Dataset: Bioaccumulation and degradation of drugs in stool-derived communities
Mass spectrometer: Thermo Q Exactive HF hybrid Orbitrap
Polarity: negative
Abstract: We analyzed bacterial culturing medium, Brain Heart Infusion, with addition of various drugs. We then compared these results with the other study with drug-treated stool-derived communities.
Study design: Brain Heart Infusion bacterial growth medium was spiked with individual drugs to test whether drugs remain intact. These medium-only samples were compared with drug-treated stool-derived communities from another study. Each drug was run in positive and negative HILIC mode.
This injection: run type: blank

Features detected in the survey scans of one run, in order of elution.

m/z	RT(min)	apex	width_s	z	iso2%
335.891	0.34	6.8e4	3	-	-
235.908	0.34	6.6e4	2	-	-
147.941	0.34	6.3e4	3	-	-
315.833	0.34	5.9e4	2	-	-
148.918	0.34	5.9e4	3	-	-
298.943	0.34	5.6e4	2	-	-
160.935	0.34	5.2e4	3	-	-
334.864	0.34	4.4e4	2	-	-
230.882	0.34	4.2e4	1	-	-
89.004	0.34	4.2e4	2	-	-
317.830	0.34	4.0e4	2	-	-
96.008	0.34	4.0e4	2	-	-
225.061	0.34	3.8e4	2	-	-
126.904	0.34	3.7e4	2	-	-
180.973	0.34	3.7e4	2	-	-
233.971	0.34	3.4e4	2	-	-
175.924	0.34	2.4e4	1	-	-
386.842	0.35	2.0e5	3	-	-
160.841	0.35	1.6e5	3	-	-
349.868	0.35	1.5e5	3	-	-
162.838	0.35	1.4e5	3	-	-
136.909	0.35	1.0e5	3	-	-
340.836	0.35	9.8e4	2	-	-
95.024	0.35	7.2e4	3	-	-
90.987	0.35	6.6e4	3	-	-
124.040	0.35	6.0e4	3	-	-
276.018	0.35	5.6e4	3	-	-
135.010	0.35	5.2e4	2	-	-
223.908	0.35	5.0e4	2	-	-
144.045	0.35	4.9e4	3	-	-
122.024	0.35	4.6e4	3	-	-
215.051	0.35	4.5e4	2	-	-
261.017	0.35	4.4e4	2	-	-
98.906	0.35	4.2e4	2	-	-
138.906	0.35	4.0e4	2	-	-
325.862	0.35	4.0e4	2	-	-
262.002	0.35	4.0e4	2	-	-
136.040	0.35	4.0e4	2	-	-
399.027	0.35	3.9e4	2	-	-
581.527	0.35	3.7e4	2	-	-
